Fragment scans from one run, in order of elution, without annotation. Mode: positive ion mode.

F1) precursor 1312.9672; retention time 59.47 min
mz 113.060 intens 100
mz 299.061 intens 98
mz 184.073 intens 91
mz 167.056 intens 86
mz 225.043 intens 81
mz 95.086 intens 62
mz 285.009 intens 60
mz 91.058 intens 58
mz 359.028 intens 57
mz 109.102 intens 41
mz 133.086 intens 41
mz 239.095 intens 37
mz 105.034 intens 35
mz 300.062 intens 35
mz 101.060 intens 34
mz 115.076 intens 34
mz 117.091 intens 29
mz 360.028 intens 26
mz 123.117 intens 26
mz 344.974 intens 25
mz 363.289 intens 25
mz 418.995 intens 23
mz 355.070 intens 23
mz 177.164 intens 22
mz 149.045 intens 22
mz 149.023 intens 20
mz 286.009 intens 20
mz 97.102 intens 18

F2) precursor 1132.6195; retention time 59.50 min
mz 299.061 intens 100
mz 212.103 intens 87
mz 359.028 intens 71
mz 258.108 intens 65
mz 285.009 intens 62
mz 487.215 intens 57
mz 225.043 intens 55
mz 340.161 intens 46
mz 355.070 intens 45
mz 259.091 intens 41
mz 360.028 intens 36
mz 316.165 intens 31
mz 300.062 intens 30
mz 243.109 intens 30
mz 167.056 intens 29
mz 276.119 intens 27
mz 453.161 intens 24
mz 239.095 intens 23
mz 355.124 intens 23
mz 361.027 intens 22
mz 301.059 intens 21
mz 286.010 intens 21
mz 334.176 intens 20
mz 470.188 intens 20
mz 415.233 intens 20
mz 247.144 intens 19
mz 370.208 intens 19
mz 356.069 intens 19

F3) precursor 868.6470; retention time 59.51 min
mz 175.133 intens 100
mz 149.023 intens 49
mz 157.122 intens 45
mz 227.200 intens 40
mz 233.174 intens 37
mz 133.086 intens 29
mz 255.232 intens 25
mz 299.061 intens 23
mz 225.043 intens 19
mz 307.263 intens 17
mz 191.143 intens 15
mz 643.355 intens 13
mz 526.215 intens 11
mz 363.289 intens 10
mz 285.008 intens 10
mz 359.029 intens 10
mz 795.542 intens 10
mz 123.117 intens 10
mz 121.101 intens 10
mz 159.138 intens 9
mz 527.213 intens 9
mz 176.137 intens 9
mz 167.056 intens 8
mz 355.069 intens 8
mz 300.061 intens 8
mz 173.059 intens 8
mz 239.094 intens 8
mz 679.457 intens 8

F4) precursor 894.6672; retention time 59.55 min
mz 725.379 intens 100
mz 726.382 intens 67
mz 191.143 intens 54
mz 299.061 intens 48
mz 634.613 intens 45
mz 636.628 intens 40
mz 359.028 intens 40
mz 225.043 intens 35
mz 575.275 intens 33
mz 295.262 intens 32
mz 355.069 intens 28
mz 285.009 intens 28
mz 727.383 intens 26
mz 233.174 intens 24
mz 635.615 intens 24
mz 669.316 intens 21
mz 300.062 intens 20
mz 307.263 intens 19
mz 340.357 intens 19
mz 360.029 intens 18
mz 278.284 intens 18
mz 239.095 intens 17
mz 281.247 intens 17
mz 361.026 intens 17
mz 223.063 intens 16
mz 576.277 intens 16
mz 227.200 intens 16
mz 301.060 intens 15

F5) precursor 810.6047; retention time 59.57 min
mz 117.091 intens 100
mz 115.076 intens 88
mz 175.133 intens 67
mz 157.122 intens 33
mz 149.023 intens 30
mz 233.175 intens 27
mz 113.060 intens 23
mz 133.086 intens 17
mz 184.073 intens 15
mz 227.200 intens 11
mz 691.522 intens 9
mz 307.263 intens 8
mz 309.279 intens 8
mz 159.138 intens 8
mz 185.081 intens 8
mz 127.112 intens 7
mz 118.095 intens 7
mz 690.514 intens 7
mz 176.137 intens 6
mz 299.061 intens 6
mz 225.043 intens 6
mz 291.214 intens 6
mz 255.232 intens 5
mz 121.101 intens 5
mz 367.267 intens 5
mz 123.117 intens 5
mz 177.163 intens 5
mz 689.512 intens 5

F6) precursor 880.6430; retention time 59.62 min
mz 223.064 intens 100
mz 225.042 intens 87
mz 299.061 intens 67
mz 355.070 intens 42
mz 285.009 intens 40
mz 224.064 intens 40
mz 133.086 intens 34
mz 175.133 intens 34
mz 300.062 intens 31
mz 359.028 intens 31
mz 225.061 intens 31
mz 167.056 intens 30
mz 301.060 intens 30
mz 357.068 intens 29
mz 356.070 intens 28
mz 226.043 intens 26
mz 239.094 intens 26
mz 149.023 intens 24
mz 227.040 intens 23
mz 307.263 intens 20
mz 361.026 intens 18
mz 360.028 intens 17
mz 157.122 intens 16
mz 227.200 intens 16
mz 286.010 intens 16
mz 287.007 intens 16
mz 227.021 intens 14
mz 123.117 intens 12

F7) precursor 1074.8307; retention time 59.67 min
mz 149.023 intens 100
mz 91.058 intens 15
mz 167.034 intens 14
mz 363.289 intens 10
mz 299.061 intens 9
mz 89.060 intens 8
mz 555.396 intens 8
mz 285.009 intens 8
mz 259.242 intens 8
mz 113.060 intens 7
mz 177.164 intens 7
mz 359.028 intens 6
mz 150.027 intens 6
mz 225.043 intens 6
mz 167.056 intens 5
mz 135.117 intens 5
mz 87.045 intens 5
mz 557.411 intens 5
mz 95.086 intens 4
mz 81.070 intens 4
mz 261.258 intens 4
mz 109.102 intens 4
mz 117.091 intens 3
mz 556.399 intens 3
mz 123.117 intens 3

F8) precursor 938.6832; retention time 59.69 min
mz 299.061 intens 100
mz 296.295 intens 91
mz 225.043 intens 91
mz 314.305 intens 87
mz 680.657 intens 81
mz 133.086 intens 58
mz 359.028 intens 45
mz 149.023 intens 43
mz 355.070 intens 43
mz 278.284 intens 42
mz 285.009 intens 41
mz 239.094 intens 38
mz 307.263 intens 37
mz 167.056 intens 36
mz 223.063 intens 36
mz 662.647 intens 34
mz 300.062 intens 33
mz 175.133 intens 31
mz 312.290 intens 28
mz 547.488 intens 25
mz 227.200 intens 23
mz 226.043 intens 23
mz 549.498 intens 22
mz 678.641 intens 20
mz 173.060 intens 20
mz 418.996 intens 19
mz 301.059 intens 19
mz 135.117 intens 19

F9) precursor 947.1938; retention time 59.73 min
mz 149.023 intens 100
mz 413.266 intens 60
mz 688.621 intens 60
mz 557.470 intens 41
mz 225.043 intens 37
mz 299.062 intens 34
mz 689.624 intens 25
mz 175.133 intens 23
mz 283.018 intens 23
mz 133.086 intens 21
mz 558.475 intens 19
mz 301.141 intens 18
mz 359.028 intens 18
mz 307.262 intens 17
mz 363.289 intens 17
mz 132.102 intens 16
mz 223.063 intens 16
mz 414.269 intens 15
mz 239.094 intens 15
mz 167.056 intens 15
mz 167.034 intens 15
mz 355.070 intens 15
mz 150.027 intens 13
mz 285.009 intens 12
mz 157.122 intens 12
mz 259.242 intens 11
mz 135.117 intens 11
mz 233.174 intens 11

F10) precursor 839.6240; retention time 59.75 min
mz 117.091 intens 100
mz 689.512 intens 64
mz 175.133 intens 63
mz 301.059 intens 59
mz 299.061 intens 51
mz 287.007 intens 46
mz 357.069 intens 42
mz 300.062 intens 42
mz 837.195 intens 41
mz 285.008 intens 40
mz 239.095 intens 36
mz 227.200 intens 35
mz 691.523 intens 34
mz 167.055 intens 33
mz 690.514 intens 33
mz 241.092 intens 32
mz 358.068 intens 32
mz 157.122 intens 31
mz 225.043 intens 30
mz 233.175 intens 28
mz 361.026 intens 28
mz 286.009 intens 26
mz 302.060 intens 26
mz 149.045 intens 25
mz 356.072 intens 24
mz 359.066 intens 22
mz 240.096 intens 22
mz 355.070 intens 20

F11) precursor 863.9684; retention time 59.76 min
mz 299.062 intens 100
mz 355.070 intens 74
mz 285.009 intens 53
mz 359.028 intens 45
mz 225.043 intens 40
mz 239.095 intens 33
mz 300.062 intens 33
mz 356.070 intens 32
mz 525.214 intens 31
mz 357.068 intens 23
mz 301.059 intens 22
mz 543.224 intens 20
mz 418.995 intens 17
mz 286.010 intens 16
mz 360.029 intens 15
mz 223.063 intens 15
mz 344.976 intens 15
mz 361.026 intens 12
mz 281.050 intens 11
mz 287.007 intens 11
mz 307.263 intens 11
mz 221.084 intens 11
mz 233.174 intens 11
mz 526.216 intens 10
mz 251.058 intens 10
mz 415.037 intens 10
mz 325.077 intens 9
mz 226.043 intens 8

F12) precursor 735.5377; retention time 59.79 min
mz 117.091 intens 100
mz 184.073 intens 81
mz 115.076 intens 77
mz 175.133 intens 39
mz 149.023 intens 35
mz 227.200 intens 22
mz 157.122 intens 20
mz 113.060 intens 13
mz 233.174 intens 12
mz 108.086 intens 12
mz 118.095 intens 8
mz 133.086 intens 8
mz 255.232 intens 7
mz 174.992 intens 7
mz 185.077 intens 7
mz 109.102 intens 6
mz 116.079 intens 5
mz 167.034 intens 5
mz 125.000 intens 4
mz 159.138 intens 4
mz 102.128 intens 4
mz 563.377 intens 4
mz 679.461 intens 4
mz 621.419 intens 4
mz 176.136 intens 4
mz 228.204 intens 3
mz 389.250 intens 3
mz 123.117 intens 3

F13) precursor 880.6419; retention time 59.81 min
mz 299.061 intens 100
mz 225.042 intens 70
mz 285.009 intens 63
mz 355.070 intens 58
mz 359.028 intens 53
mz 223.063 intens 50
mz 167.056 intens 42
mz 239.094 intens 40
mz 300.062 intens 40
mz 301.059 intens 39
mz 133.086 intens 37
mz 357.068 intens 37
mz 356.070 intens 34
mz 175.133 intens 33
mz 149.024 intens 26
mz 361.027 intens 26
mz 360.029 intens 26
mz 287.007 intens 25
mz 286.009 intens 24
mz 307.263 intens 23
mz 418.994 intens 22
mz 226.043 intens 21
mz 344.975 intens 20
mz 149.045 intens 19
mz 157.122 intens 19
mz 224.064 intens 17
mz 227.040 intens 15
mz 227.200 intens 14

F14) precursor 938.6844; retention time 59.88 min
mz 296.295 intens 100
mz 680.655 intens 97
mz 314.305 intens 85
mz 299.061 intens 83
mz 225.043 intens 72
mz 133.086 intens 52
mz 662.644 intens 47
mz 278.284 intens 43
mz 359.028 intens 42
mz 149.023 intens 42
mz 355.070 intens 36
mz 285.009 intens 36
mz 307.263 intens 35
mz 167.056 intens 33
mz 239.094 intens 30
mz 175.133 intens 28
mz 223.063 intens 27
mz 300.062 intens 24
mz 681.660 intens 22
mz 547.488 intens 18
mz 310.310 intens 18
mz 135.117 intens 18
mz 227.200 intens 17
mz 279.265 intens 17
mz 173.060 intens 16
mz 301.060 intens 16
mz 360.029 intens 15
mz 226.043 intens 15

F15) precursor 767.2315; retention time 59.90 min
mz 309.278 intens 100
mz 175.133 intens 58
mz 233.174 intens 26
mz 310.282 intens 22
mz 227.200 intens 14
mz 185.081 intens 12
mz 177.164 intens 11
mz 167.034 intens 8
mz 199.169 intens 7
mz 299.061 intens 7
mz 184.073 intens 7
mz 307.262 intens 6
mz 291.214 intens 6
mz 176.136 intens 6
mz 159.138 intens 6
mz 261.258 intens 5
mz 171.138 intens 5
mz 225.042 intens 4
mz 189.163 intens 4
mz 255.232 intens 4
mz 163.148 intens 4
mz 649.522 intens 4
mz 234.178 intens 4
mz 251.185 intens 4
mz 679.460 intens 4
mz 447.295 intens 4
mz 737.501 intens 4
mz 367.268 intens 3

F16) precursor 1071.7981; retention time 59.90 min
mz 495.266 intens 100
mz 149.023 intens 99
mz 359.028 intens 57
mz 551.328 intens 56
mz 299.061 intens 55
mz 285.009 intens 50
mz 355.069 intens 41
mz 496.269 intens 41
mz 552.332 intens 28
mz 225.043 intens 28
mz 363.289 intens 22
mz 259.242 intens 20
mz 439.203 intens 20
mz 607.392 intens 18
mz 167.056 intens 17
mz 167.034 intens 16
mz 555.396 intens 14
mz 300.061 intens 14
mz 360.029 intens 14
mz 356.071 intens 13
mz 239.095 intens 13
mz 177.164 intens 12
mz 175.133 intens 11
mz 286.009 intens 11
mz 649.519 intens 10
mz 611.459 intens 10
mz 608.394 intens 10
mz 303.019 intens 8

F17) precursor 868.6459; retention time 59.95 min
mz 175.133 intens 100
mz 866.759 intens 64
mz 157.122 intens 49
mz 227.200 intens 41
mz 233.174 intens 40
mz 149.023 intens 40
mz 133.086 intens 30
mz 299.061 intens 29
mz 225.043 intens 23
mz 307.263 intens 20
mz 255.232 intens 20
mz 865.751 intens 17
mz 285.009 intens 15
mz 355.069 intens 14
mz 167.056 intens 13
mz 359.028 intens 12
mz 159.138 intens 12
mz 239.095 intens 12
mz 191.143 intens 11
mz 123.117 intens 10
mz 135.117 intens 9
mz 363.289 intens 9
mz 176.136 intens 9
mz 300.061 intens 9
mz 121.101 intens 9
mz 177.164 intens 8
mz 301.060 intens 8
mz 149.132 intens 8

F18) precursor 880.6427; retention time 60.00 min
mz 299.061 intens 100
mz 149.023 intens 87
mz 175.133 intens 78
mz 225.043 intens 78
mz 133.086 intens 75
mz 285.009 intens 55
mz 355.070 intens 53
mz 359.028 intens 50
mz 307.263 intens 44
mz 157.122 intens 42
mz 167.056 intens 41
mz 239.094 intens 39
mz 227.200 intens 35
mz 223.063 intens 33
mz 300.062 intens 30
mz 301.060 intens 30
mz 278.284 intens 29
mz 233.174 intens 28
mz 123.117 intens 25
mz 357.068 intens 24
mz 356.070 intens 23
mz 360.029 intens 23
mz 287.007 intens 22
mz 418.995 intens 22
mz 177.164 intens 22
mz 173.060 intens 22
mz 363.289 intens 21
mz 226.043 intens 21

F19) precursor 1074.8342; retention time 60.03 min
mz 149.023 intens 100
mz 91.058 intens 15
mz 167.034 intens 14
mz 363.289 intens 9
mz 299.061 intens 9
mz 285.009 intens 9
mz 259.242 intens 8
mz 89.060 intens 7
mz 113.060 intens 7
mz 150.027 intens 6
mz 177.164 intens 6
mz 359.028 intens 6
mz 135.117 intens 6
mz 225.043 intens 6
mz 167.055 intens 5
mz 87.045 intens 4
mz 81.070 intens 4
mz 95.086 intens 4
mz 261.257 intens 3
mz 555.396 intens 3
mz 109.102 intens 3

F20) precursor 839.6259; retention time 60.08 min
mz 117.091 intens 100
mz 175.133 intens 68
mz 227.200 intens 48
mz 689.512 intens 37
mz 157.122 intens 35
mz 149.023 intens 32
mz 691.525 intens 31
mz 233.174 intens 27
mz 191.143 intens 20
mz 690.514 intens 20
mz 299.061 intens 18
mz 133.086 intens 18
mz 363.289 intens 15
mz 819.770 intens 15
mz 301.059 intens 15
mz 225.043 intens 14
mz 287.007 intens 12
mz 239.094 intens 12
mz 820.773 intens 12
mz 285.009 intens 12
mz 357.068 intens 11
mz 167.055 intens 11
mz 449.389 intens 10
mz 300.062 intens 10
mz 307.263 intens 9
mz 159.138 intens 8
mz 184.073 intens 8
mz 837.194 intens 8

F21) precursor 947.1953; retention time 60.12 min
mz 149.023 intens 100
mz 225.043 intens 43
mz 311.294 intens 42
mz 299.062 intens 41
mz 688.621 intens 39
mz 175.133 intens 35
mz 309.278 intens 35
mz 133.086 intens 26
mz 359.028 intens 23
mz 239.094 intens 22
mz 223.063 intens 21
mz 283.018 intens 19
mz 355.069 intens 17
mz 307.263 intens 17
mz 557.476 intens 17
mz 363.288 intens 16
mz 157.122 intens 16
mz 167.055 intens 16
mz 285.009 intens 15
mz 689.624 intens 14
mz 233.174 intens 14
mz 259.242 intens 14
mz 167.034 intens 13
mz 312.297 intens 12
mz 686.604 intens 11
mz 300.063 intens 11
mz 313.272 intens 11
mz 135.117 intens 10

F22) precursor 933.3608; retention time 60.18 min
mz 223.064 intens 100
mz 225.043 intens 79
mz 299.061 intens 66
mz 355.070 intens 36
mz 359.028 intens 35
mz 285.009 intens 28
mz 535.234 intens 27
mz 595.253 intens 25
mz 239.094 intens 24
mz 283.018 intens 23
mz 307.263 intens 23
mz 568.267 intens 22
mz 227.021 intens 18
mz 655.287 intens 15
mz 300.062 intens 14
mz 672.625 intens 14
mz 536.237 intens 14
mz 226.043 intens 13
mz 224.064 intens 13
mz 233.174 intens 13
mz 356.070 intens 12
mz 567.260 intens 12
mz 543.457 intens 12
mz 344.976 intens 12
mz 596.256 intens 11
mz 931.644 intens 11
mz 360.028 intens 11
mz 569.269 intens 10

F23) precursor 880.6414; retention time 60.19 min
mz 299.062 intens 100
mz 149.024 intens 91
mz 175.133 intens 91
mz 133.086 intens 88
mz 225.043 intens 75
mz 359.028 intens 50
mz 307.263 intens 48
mz 157.122 intens 47
mz 227.201 intens 44
mz 285.009 intens 43
mz 167.056 intens 43
mz 355.069 intens 41
mz 239.095 intens 38
mz 233.175 intens 31
mz 300.062 intens 29
mz 173.060 intens 29
mz 301.059 intens 28
mz 123.117 intens 28
mz 223.063 intens 27
mz 360.029 intens 24
mz 184.073 intens 24
mz 309.279 intens 23
mz 265.962 intens 21
mz 266.959 intens 20
mz 149.133 intens 20
mz 135.117 intens 20
mz 226.043 intens 20
mz 177.113 intens 19

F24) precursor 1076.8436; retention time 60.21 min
mz 149.023 intens 100
mz 557.411 intens 16
mz 167.034 intens 13
mz 89.060 intens 9
mz 363.289 intens 8
mz 113.060 intens 8
mz 150.026 intens 8
mz 91.058 intens 7
mz 558.415 intens 6
mz 261.257 intens 6
mz 95.086 intens 6
mz 299.061 intens 5
mz 225.043 intens 5
mz 501.348 intens 5
mz 81.070 intens 4
mz 109.101 intens 4
mz 87.045 intens 4
mz 123.117 intens 4
mz 167.055 intens 3
mz 205.195 intens 3
mz 151.148 intens 3
mz 285.009 intens 3

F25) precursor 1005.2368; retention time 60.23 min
mz 149.023 intens 100
mz 299.061 intens 99
mz 363.289 intens 94
mz 225.043 intens 86
mz 557.411 intens 60
mz 261.258 intens 48
mz 359.028 intens 48
mz 175.133 intens 38
mz 239.095 intens 38
mz 285.009 intens 33
mz 167.055 intens 31
mz 355.069 intens 30
mz 307.263 intens 29
mz 259.242 intens 27
mz 223.063 intens 24
mz 300.062 intens 23
mz 205.195 intens 22
mz 177.164 intens 21
mz 149.132 intens 20
mz 173.059 intens 19
mz 381.278 intens 19
mz 413.267 intens 19
mz 364.292 intens 18
mz 651.533 intens 18
mz 226.043 intens 17
mz 165.164 intens 17
mz 151.148 intens 17
mz 149.045 intens 16

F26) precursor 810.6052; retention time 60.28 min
mz 117.091 intens 100
mz 115.076 intens 75
mz 175.133 intens 60
mz 157.122 intens 28
mz 149.023 intens 27
mz 233.175 intens 24
mz 113.060 intens 23
mz 133.086 intens 16
mz 184.073 intens 12
mz 227.201 intens 11
mz 418.422 intens 11
mz 197.081 intens 11
mz 307.263 intens 9
mz 299.061 intens 9
mz 417.418 intens 8
mz 118.094 intens 7
mz 127.112 intens 7
mz 691.527 intens 7
mz 159.138 intens 7
mz 225.042 intens 7
mz 563.378 intens 6
mz 121.102 intens 6
mz 176.136 intens 6
mz 505.332 intens 6
mz 692.529 intens 5
mz 621.417 intens 5
mz 116.079 intens 5
mz 679.459 intens 5

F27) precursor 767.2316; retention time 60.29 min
mz 175.133 intens 100
mz 233.175 intens 50
mz 185.081 intens 31
mz 167.034 intens 28
mz 227.200 intens 25
mz 199.169 intens 15
mz 309.278 intens 14
mz 307.263 intens 12
mz 176.136 intens 11
mz 291.213 intens 10
mz 299.062 intens 10
mz 171.138 intens 9
mz 159.138 intens 9
mz 234.178 intens 8
mz 255.232 intens 7
mz 737.501 intens 7
mz 247.206 intens 6
mz 225.042 intens 6
mz 184.074 intens 6
mz 355.069 intens 6
mz 251.185 intens 6
mz 173.117 intens 6
mz 765.499 intens 6
mz 367.268 intens 6
mz 173.060 intens 6
mz 261.257 intens 5
mz 309.228 intens 5
mz 259.153 intens 5

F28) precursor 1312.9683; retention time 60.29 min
mz 113.060 intens 100
mz 299.061 intens 69
mz 225.043 intens 58
mz 184.073 intens 50
mz 117.091 intens 48
mz 95.086 intens 48
mz 167.055 intens 46
mz 133.086 intens 40
mz 109.102 intens 35
mz 285.009 intens 34
mz 115.076 intens 33
mz 359.028 intens 32
mz 239.094 intens 31
mz 105.034 intens 31
mz 91.058 intens 31
mz 101.060 intens 28
mz 149.024 intens 23
mz 123.117 intens 23
mz 296.294 intens 23
mz 99.081 intens 22
mz 278.284 intens 21
mz 97.102 intens 21
mz 313.273 intens 21
mz 97.065 intens 20
mz 119.086 intens 20
mz 300.061 intens 19
mz 525.217 intens 17
mz 95.016 intens 17

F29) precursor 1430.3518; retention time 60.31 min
mz 299.061 intens 100
mz 285.009 intens 90
mz 359.028 intens 72
mz 167.055 intens 70
mz 225.043 intens 52
mz 184.073 intens 43
mz 239.095 intens 32
mz 355.069 intens 29
mz 300.062 intens 28
mz 418.995 intens 25
mz 113.060 intens 24
mz 286.009 intens 24
mz 149.045 intens 24
mz 360.028 intens 20
mz 344.975 intens 20
mz 303.021 intens 19
mz 268.978 intens 17
mz 361.026 intens 14
mz 287.008 intens 13
mz 301.059 intens 13
mz 342.996 intens 12
mz 226.043 intens 11
mz 356.071 intens 11
mz 227.022 intens 11
mz 109.102 intens 10
mz 283.029 intens 10
mz 223.063 intens 10
mz 117.091 intens 10

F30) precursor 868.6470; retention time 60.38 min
mz 175.133 intens 100
mz 157.122 intens 50
mz 233.175 intens 40
mz 227.200 intens 32
mz 149.023 intens 27
mz 133.086 intens 26
mz 594.279 intens 24
mz 534.259 intens 18
mz 299.062 intens 18
mz 593.274 intens 18
mz 866.765 intens 18
mz 255.232 intens 15
mz 225.043 intens 15
mz 477.383 intens 13
mz 159.138 intens 13
mz 307.263 intens 12
mz 176.136 intens 10
mz 737.501 intens 9
mz 123.117 intens 9
mz 285.010 intens 9
mz 191.143 intens 8
mz 533.254 intens 8
mz 853.580 intens 8
mz 563.374 intens 8
mz 795.537 intens 8
mz 679.463 intens 8
mz 359.029 intens 8
mz 621.423 intens 8

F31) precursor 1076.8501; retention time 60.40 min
mz 149.023 intens 100
mz 557.411 intens 15
mz 167.034 intens 13
mz 89.060 intens 9
mz 113.060 intens 8
mz 150.027 intens 8
mz 363.289 intens 8
mz 558.415 intens 6
mz 261.257 intens 6
mz 91.058 intens 6
mz 95.086 intens 5
mz 109.102 intens 5
mz 81.070 intens 5
mz 501.348 intens 4
mz 225.043 intens 4
mz 299.061 intens 4
mz 205.195 intens 4
mz 87.045 intens 3
mz 123.117 intens 3
mz 133.086 intens 3

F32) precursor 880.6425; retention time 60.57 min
mz 133.086 intens 100
mz 175.133 intens 91
mz 299.062 intens 90
mz 149.023 intens 78
mz 225.043 intens 76
mz 307.263 intens 59
mz 157.122 intens 49
mz 659.423 intens 48
mz 359.028 intens 47
mz 285.009 intens 44
mz 227.200 intens 40
mz 167.056 intens 39
mz 355.070 intens 35
mz 239.095 intens 35
mz 123.117 intens 31
mz 233.174 intens 29
mz 753.466 intens 27
mz 173.060 intens 27
mz 715.483 intens 25
mz 300.062 intens 25
mz 184.073 intens 24
mz 135.117 intens 22
mz 283.262 intens 22
mz 309.279 intens 21
mz 177.112 intens 20
mz 360.029 intens 20
mz 223.063 intens 18
mz 226.043 intens 18

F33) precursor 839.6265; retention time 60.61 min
mz 117.091 intens 100
mz 175.133 intens 60
mz 227.200 intens 52
mz 149.023 intens 46
mz 691.527 intens 38
mz 157.122 intens 33
mz 233.174 intens 25
mz 133.086 intens 18
mz 737.502 intens 12
mz 505.335 intens 12
mz 679.460 intens 11
mz 563.376 intens 11
mz 621.418 intens 11
mz 363.289 intens 11
mz 795.543 intens 11
mz 191.143 intens 10
mz 299.062 intens 10
mz 447.292 intens 9
mz 225.043 intens 9
mz 159.138 intens 9
mz 130.159 intens 8
mz 307.263 intens 8
mz 692.530 intens 8
mz 176.136 intens 7
mz 118.095 intens 7
mz 184.073 intens 7
mz 389.250 intens 7
mz 167.034 intens 7

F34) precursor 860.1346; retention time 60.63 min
mz 175.133 intens 100
mz 149.023 intens 71
mz 157.122 intens 55
mz 299.061 intens 47
mz 278.284 intens 47
mz 225.043 intens 41
mz 133.086 intens 41
mz 233.174 intens 32
mz 307.263 intens 29
mz 359.028 intens 25
mz 285.009 intens 22
mz 239.094 intens 22
mz 355.069 intens 19
mz 130.159 intens 17
mz 167.056 intens 16
mz 853.587 intens 15
mz 795.540 intens 15
mz 184.074 intens 15
mz 227.201 intens 13
mz 121.101 intens 13
mz 621.417 intens 13
mz 123.117 intens 13
mz 679.461 intens 13
mz 173.059 intens 13
mz 223.062 intens 12
mz 505.336 intens 12
mz 300.063 intens 11
mz 176.136 intens 11

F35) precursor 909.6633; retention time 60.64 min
mz 650.643 intens 100
mz 299.062 intens 83
mz 295.261 intens 75
mz 314.305 intens 75
mz 648.629 intens 70
mz 175.133 intens 68
mz 354.373 intens 62
mz 133.086 intens 55
mz 225.043 intens 55
mz 359.028 intens 54
mz 285.009 intens 50
mz 355.070 intens 46
mz 649.633 intens 46
mz 651.649 intens 43
mz 294.279 intens 42
mz 296.294 intens 42
mz 278.284 intens 39
mz 307.263 intens 38
mz 264.268 intens 37
mz 149.023 intens 30
mz 157.122 intens 30
mz 630.619 intens 28
mz 167.055 intens 28
mz 300.290 intens 27
mz 300.062 intens 27
mz 233.174 intens 26
mz 519.459 intens 25
mz 239.095 intens 24

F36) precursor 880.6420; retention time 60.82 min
mz 299.062 intens 100
mz 133.086 intens 96
mz 175.133 intens 94
mz 225.043 intens 77
mz 149.023 intens 72
mz 659.423 intens 67
mz 307.263 intens 59
mz 157.122 intens 51
mz 285.009 intens 48
mz 227.200 intens 46
mz 359.028 intens 46
mz 753.465 intens 38
mz 355.070 intens 37
mz 167.056 intens 37
mz 715.484 intens 35
mz 233.174 intens 34
mz 239.094 intens 32
mz 173.060 intens 29
mz 123.117 intens 25
mz 265.961 intens 24
mz 300.062 intens 23
mz 309.279 intens 22
mz 223.063 intens 22
mz 283.262 intens 22
mz 184.073 intens 20
mz 301.059 intens 20
mz 177.112 intens 19
mz 620.634 intens 19

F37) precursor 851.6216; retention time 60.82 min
mz 149.023 intens 100
mz 175.133 intens 72
mz 299.061 intens 40
mz 157.122 intens 37
mz 133.086 intens 32
mz 233.175 intens 28
mz 285.010 intens 28
mz 227.201 intens 27
mz 359.028 intens 27
mz 225.043 intens 26
mz 355.070 intens 21
mz 307.263 intens 19
mz 255.232 intens 18
mz 184.073 intens 15
mz 167.055 intens 15
mz 833.791 intens 14
mz 167.034 intens 14
mz 300.062 intens 13
mz 360.029 intens 13
mz 191.143 intens 11
mz 283.263 intens 11
mz 239.095 intens 11
mz 123.117 intens 11
mz 361.026 intens 11
mz 356.070 intens 10
mz 301.059 intens 10
mz 357.068 intens 10
mz 261.257 intens 9

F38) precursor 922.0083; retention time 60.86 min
mz 359.028 intens 100
mz 299.062 intens 94
mz 355.070 intens 93
mz 285.010 intens 78
mz 225.043 intens 49
mz 311.294 intens 45
mz 309.279 intens 29
mz 276.269 intens 28
mz 360.028 intens 26
mz 356.070 intens 25
mz 307.263 intens 24
mz 312.297 intens 22
mz 300.062 intens 22
mz 283.263 intens 19
mz 223.063 intens 19
mz 533.472 intens 19
mz 239.094 intens 16
mz 286.010 intens 16
mz 664.662 intens 16
mz 310.281 intens 15
mz 462.432 intens 15
mz 642.616 intens 14
mz 227.201 intens 14
mz 277.216 intens 14
mz 531.458 intens 14
mz 303.020 intens 13
mz 233.174 intens 12
mz 361.026 intens 12

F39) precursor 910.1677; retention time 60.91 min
mz 299.062 intens 100
mz 650.643 intens 86
mz 225.043 intens 77
mz 295.261 intens 70
mz 359.028 intens 69
mz 648.630 intens 68
mz 175.133 intens 67
mz 133.086 intens 63
mz 314.305 intens 60
mz 285.009 intens 56
mz 354.373 intens 53
mz 294.279 intens 51
mz 149.023 intens 49
mz 296.294 intens 48
mz 355.070 intens 47
mz 649.632 intens 46
mz 227.201 intens 43
mz 307.263 intens 40
mz 167.055 intens 37
mz 157.122 intens 35
mz 651.647 intens 33
mz 278.284 intens 30
mz 300.063 intens 29
mz 521.474 intens 29
mz 239.095 intens 28
mz 264.268 intens 28
mz 255.232 intens 28
mz 519.457 intens 27

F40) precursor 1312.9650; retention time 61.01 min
mz 113.060 intens 100
mz 225.043 intens 80
mz 299.061 intens 73
mz 167.056 intens 55
mz 95.086 intens 48
mz 117.091 intens 45
mz 115.076 intens 43
mz 133.086 intens 40
mz 239.095 intens 36
mz 285.009 intens 34
mz 359.028 intens 34
mz 91.058 intens 33
mz 184.073 intens 33
mz 109.102 intens 32
mz 105.034 intens 28
mz 101.060 intens 28
mz 99.081 intens 25
mz 149.023 intens 24
mz 123.117 intens 21
mz 149.045 intens 18
mz 355.067 intens 17
mz 300.063 intens 17
mz 135.117 intens 17
mz 97.102 intens 16
mz 301.059 intens 15
mz 107.086 intens 15
mz 418.994 intens 13
mz 523.233 intens 13

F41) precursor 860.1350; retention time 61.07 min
mz 175.133 intens 100
mz 149.023 intens 66
mz 157.122 intens 55
mz 299.061 intens 45
mz 278.284 intens 43
mz 133.086 intens 42
mz 233.174 intens 38
mz 225.043 intens 32
mz 184.073 intens 31
mz 285.010 intens 25
mz 307.263 intens 24
mz 359.028 intens 23
mz 239.095 intens 21
mz 511.243 intens 19
mz 737.502 intens 19
mz 283.263 intens 18
mz 167.055 intens 17
mz 621.424 intens 17
mz 679.461 intens 16
mz 355.071 intens 16
mz 795.546 intens 16
mz 309.278 intens 16
mz 853.583 intens 16
mz 311.294 intens 15
mz 563.377 intens 14
mz 227.200 intens 14
mz 447.291 intens 13
mz 191.143 intens 13

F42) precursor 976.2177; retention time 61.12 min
mz 149.023 intens 100
mz 326.305 intens 43
mz 299.061 intens 28
mz 327.309 intens 27
mz 299.258 intens 26
mz 225.043 intens 23
mz 175.133 intens 16
mz 359.028 intens 15
mz 167.034 intens 14
mz 511.244 intens 12
mz 307.262 intens 12
mz 355.070 intens 11
mz 239.094 intens 11
mz 285.010 intens 10
mz 167.055 intens 10
mz 565.575 intens 10
mz 313.272 intens 9
mz 587.529 intens 8
mz 300.261 intens 8
mz 150.027 intens 8
mz 585.507 intens 8
mz 577.531 intens 7
mz 157.122 intens 7
mz 300.063 intens 7
mz 224.237 intens 7
mz 173.133 intens 6
mz 233.174 intens 6
mz 191.143 intens 6

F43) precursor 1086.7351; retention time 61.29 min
mz 149.023 intens 100
mz 511.243 intens 30
mz 167.034 intens 13
mz 455.180 intens 12
mz 512.246 intens 10
mz 150.027 intens 8
mz 89.060 intens 7
mz 113.060 intens 7
mz 91.058 intens 4
mz 225.043 intens 4
mz 456.183 intens 4
mz 87.045 intens 4
mz 299.061 intens 3

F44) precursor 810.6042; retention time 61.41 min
mz 117.091 intens 100
mz 115.076 intens 86
mz 191.143 intens 80
mz 175.133 intens 68
mz 157.122 intens 31
mz 233.175 intens 29
mz 231.175 intens 25
mz 149.023 intens 19
mz 113.060 intens 19
mz 130.159 intens 14
mz 605.322 intens 14
mz 133.086 intens 14
mz 197.081 intens 12
mz 227.201 intens 11
mz 479.180 intens 11
mz 423.117 intens 10
mz 549.258 intens 9
mz 192.146 intens 8
mz 159.138 intens 7
mz 175.112 intens 7
mz 176.136 intens 7
mz 118.095 intens 7
mz 299.062 intens 6
mz 307.264 intens 6
mz 699.355 intens 6
mz 606.324 intens 6
mz 573.222 intens 6
mz 505.335 intens 5

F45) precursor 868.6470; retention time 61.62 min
mz 175.133 intens 100
mz 593.274 intens 57
mz 157.122 intens 50
mz 233.174 intens 41
mz 533.254 intens 35
mz 605.321 intens 32
mz 149.023 intens 32
mz 227.200 intens 31
mz 133.086 intens 23
mz 594.277 intens 21
mz 592.268 intens 18
mz 534.257 intens 17
mz 299.062 intens 17
mz 255.232 intens 16
mz 191.143 intens 14
mz 225.042 intens 14
mz 479.182 intens 12
mz 176.136 intens 10
mz 307.262 intens 10
mz 159.138 intens 10
mz 606.325 intens 10
mz 291.217 intens 9
mz 367.268 intens 8
mz 848.804 intens 7
mz 359.027 intens 7
mz 285.009 intens 7
mz 355.069 intens 7
mz 549.254 intens 7

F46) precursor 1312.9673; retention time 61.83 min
mz 113.060 intens 100
mz 117.091 intens 74
mz 225.043 intens 73
mz 299.062 intens 72
mz 115.076 intens 57
mz 95.086 intens 53
mz 167.056 intens 50
mz 133.086 intens 46
mz 99.081 intens 36
mz 184.073 intens 36
mz 285.009 intens 35
mz 239.094 intens 35
mz 109.102 intens 34
mz 101.060 intens 33
mz 359.029 intens 30
mz 91.059 intens 28
mz 296.295 intens 27
mz 105.034 intens 27
mz 97.065 intens 26
mz 149.023 intens 21
mz 123.117 intens 19
mz 300.062 intens 18
mz 121.101 intens 18
mz 278.284 intens 18
mz 97.102 intens 18
mz 191.143 intens 17
mz 107.086 intens 15
mz 226.043 intens 14

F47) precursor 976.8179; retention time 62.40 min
mz 149.023 intens 100
mz 71.086 intens 13
mz 167.034 intens 12
mz 150.027 intens 8
mz 313.273 intens 4
mz 95.086 intens 3

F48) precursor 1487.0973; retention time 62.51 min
mz 299.061 intens 100
mz 285.009 intens 77
mz 359.028 intens 73
mz 167.056 intens 63
mz 225.043 intens 63
mz 239.095 intens 36
mz 113.060 intens 29
mz 117.091 intens 29
mz 300.062 intens 26
mz 355.069 intens 25
mz 115.076 intens 24
mz 360.029 intens 22
mz 268.978 intens 19
mz 282.279 intens 19
mz 303.020 intens 17
mz 344.974 intens 17
mz 286.010 intens 17
mz 109.102 intens 16
mz 149.045 intens 15
mz 342.996 intens 14
mz 268.264 intens 14
mz 301.059 intens 13
mz 418.994 intens 13
mz 361.025 intens 13
mz 191.143 intens 12
mz 227.022 intens 12
mz 287.007 intens 11
mz 226.043 intens 11

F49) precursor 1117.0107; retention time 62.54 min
mz 107.050 intens 100
mz 149.060 intens 66
mz 313.273 intens 17
mz 163.112 intens 10
mz 167.070 intens 9
mz 95.086 intens 8
mz 85.102 intens 8
mz 91.058 intens 6
mz 108.053 intens 6
mz 551.503 intens 6
mz 150.063 intens 6
mz 109.101 intens 5
mz 81.070 intens 5
mz 299.061 intens 5
mz 83.086 intens 4
mz 225.043 intens 4
mz 89.060 intens 4
mz 113.060 intens 4
mz 205.122 intens 4
mz 167.056 intens 4
mz 314.277 intens 3
mz 121.065 intens 3
mz 97.102 intens 3
mz 285.009 intens 3

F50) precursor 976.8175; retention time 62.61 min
mz 149.023 intens 100
mz 71.086 intens 13
mz 167.034 intens 13
mz 150.027 intens 8
mz 313.273 intens 5

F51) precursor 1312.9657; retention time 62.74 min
mz 113.060 intens 100
mz 117.091 intens 91
mz 184.073 intens 83
mz 225.043 intens 69
mz 299.062 intens 67
mz 115.076 intens 66
mz 167.056 intens 60
mz 239.095 intens 45
mz 285.009 intens 44
mz 95.086 intens 43
mz 99.081 intens 42
mz 91.058 intens 41
mz 359.028 intens 39
mz 133.086 intens 39
mz 105.034 intens 34
mz 97.065 intens 32
mz 101.060 intens 29
mz 109.102 intens 28
mz 149.024 intens 24
mz 300.061 intens 22
mz 296.294 intens 19
mz 278.284 intens 19
mz 355.069 intens 18
mz 227.022 intens 18
mz 226.043 intens 18
mz 123.117 intens 17
mz 121.101 intens 17
mz 97.102 intens 16

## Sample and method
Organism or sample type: Theonella swinhoei
Mass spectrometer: Q Exactive
Sample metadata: strain: yellow chemotype
Project: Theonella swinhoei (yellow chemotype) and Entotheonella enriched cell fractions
